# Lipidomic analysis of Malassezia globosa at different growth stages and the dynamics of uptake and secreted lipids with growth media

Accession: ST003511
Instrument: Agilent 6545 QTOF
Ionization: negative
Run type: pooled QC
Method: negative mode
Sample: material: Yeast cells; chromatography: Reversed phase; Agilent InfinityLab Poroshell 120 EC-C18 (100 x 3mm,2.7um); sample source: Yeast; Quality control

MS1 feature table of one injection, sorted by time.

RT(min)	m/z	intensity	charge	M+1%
28.11	138.860	1.2e3	-	-
28.11	129.021	1.2e3	-	-
28.12	221.800	1.7e3	-	-
28.12	116.026	1.1e3	-	-
28.13	132.879	1.0e3	-	-
28.16	239.060	1.6e3	-	-
28.20	221.025	2.3e3	-	-
28.23	172.830	2.7e3	-	-
28.24	107.025	1.6e3	-	-
28.27	180.923	1.1e3	-	-
28.28	161.004	1.2e3	-	-
28.29	119.025	1.2e3	-	-
28.33	116.026	1.4e3	-	-
28.36	204.017	1.1e3	-	-
28.37	203.018	1.2e3	-	-
28.38	223.020	1.7e3	-	-
28.40	155.011	2.2e3	-	-
28.41	163.908	1.1e3	-	-
28.41	168.836	2.0e3	-	-
28.42	149.005	1.2e3	-	-
28.43	154.015	2.2e3	-	-
28.43	234.761	1.1e3	-	-
28.45	221.025	1.5e3	-	-
28.46	134.009	3.1e3	-	-
28.47	134.877	1.1e3	-	-
28.48	155.874	1.7e3	-	-
28.48	111.004	1.3e3	-	-
28.49	171.831	2.0e3	-	-
28.53	167.836	2.7e3	-	-
28.55	107.025	1.2e3	-	-
28.56	152.019	1.9e3	-	-
28.57	109.041	1.9e3	-	-
28.57	109.009	1.4e3	-	-
28.58	222.023	1.5e3	-	-
28.58	204.016	1.0e3	-	-
28.60	153.016	2.4e3	-	-
28.62	182.988	2.3e3	-	-
28.64	157.872	1.2e3	-	-
28.66	119.026	1.3e3	-	-
28.74	181.010	1.2e3	-	-
28.79	179.013	2.5e3	-	-
28.80	178.016	2.1e3	-	-
28.83	174.829	1.2e3	-	-
28.84	224.020	1.2e3	-	-
28.86	150.999	1.5e3	-	-
28.89	109.009	1.7e3	-	-
28.89	116.025	1.5e3	-	-
28.95	152.019	1.8e3	-	-
28.95	127.897	1.1e3	-	-
28.98	134.877	1.0e3	-	-
29.00	129.021	1.0e3	-	-
29.01	160.008	1.5e3	-	-
29.01	207.010	1.4e3	-	-
29.01	204.016	1.3e3	-	-
29.01	225.017	1.1e3	-	-
29.02	116.025	1.5e3	-	-
29.06	107.025	1.5e3	-	-
29.08	154.014	1.4e3	-	-
29.13	223.020	1.1e3	-	-
29.14	221.025	1.6e3	-	-
29.16	177.017	2.1e3	-	-
29.17	151.022	1.4e3	-	-
29.22	175.023	1.1e3	-	-
29.23	205.013	1.9e3	-	-
29.24	969.006	1.1e3	-	-
29.25	104.997	1.2e3	-	-
29.26	116.025	1.3e3	-	-
29.32	158.012	1.6e3	-	-
29.35	207.010	1.1e3	-	-
29.35	311.171	1.3e3	-	-
29.36	178.016	2.1e3	-	-
29.36	220.027	1.2e3	-	-
29.38	109.041	1.9e3	-	-
29.38	104.001	1.1e3	-	-
29.40	107.013	1.1e3	-	-
29.41	114.936	1.1e3	-	-
29.43	174.956	1.3e3	-	-
29.43	168.836	2.1e3	-	-
29.46	155.874	1.6e3	-	-
29.46	180.923	1.1e3	-	-
29.47	223.020	1.2e3	-	-
29.57	176.020	1.5e3	-	-
29.60	107.025	1.2e3	-	-
29.64	152.019	1.5e3	-	-
29.67	219.031	1.3e3	-	-
29.69	160.007	1.1e3	-	-
29.71	174.828	1.5e3	-	-
29.71	114.936	1.1e3	-	-
29.71	134.877	1.0e3	-	-
29.77	202.019	1.1e3	-	-
29.78	104.001	1.1e3	-	-
29.79	220.027	1.3e3	-	-
29.80	223.020	1.0e3	-	-
29.83	161.005	1.4e3	-	-
29.87	955.971	1.7e3	-	-
29.88	284.268	1.2e3	-	-
29.92	223.021	1.1e3	-	-
29.93	176.020	1.2e3	-	-
29.99	146.965	1.4e3	-	-
30.04	157.872	1.1e3	-	-
30.05	116.025	1.6e3	-	-
30.14	223.020	1.2e3	-	-
30.17	146.962	1.4e3	-	-
30.18	221.800	1.5e3	-	-
30.21	109.041	1.4e3	-	-
30.23	175.022	1.2e3	-	-
30.25	106.041	1.2e3	-	-
30.30	264.966	1.3e3	-	-
30.30	204.017	1.5e3	-	-
30.31	155.012	1.1e3	-	-
30.39	176.020	1.5e3	-	-
30.40	135.005	2.6e3	-	-
30.40	203.015	1.2e3	-	-
30.40	175.023	1.1e3	-	-
30.41	153.016	1.9e3	-	-
30.42	223.020	1.3e3	-	-
30.44	154.014	1.0e3	-	-
30.49	157.872	1.2e3	-	-
30.49	222.023	1.1e3	-	-
30.52	146.965	1.1e3	-	-
30.53	107.025	1.4e3	-	-
30.57	160.008	1.2e3	-	-
30.61	109.041	1.4e3	-	-
30.66	119.025	1.2e3	-	-
30.73	152.019	1.3e3	-	-
30.73	149.004	1.1e3	-	-
30.73	130.017	1.8e3	-	-
30.75	105.017	1.0e3	-	-
30.77	146.963	1.2e3	-	-
30.82	207.009	1.2e3	-	-
30.88	220.028	1.7e3	-	-
30.88	223.020	1.1e3	-	-
30.95	109.041	1.5e3	-	-
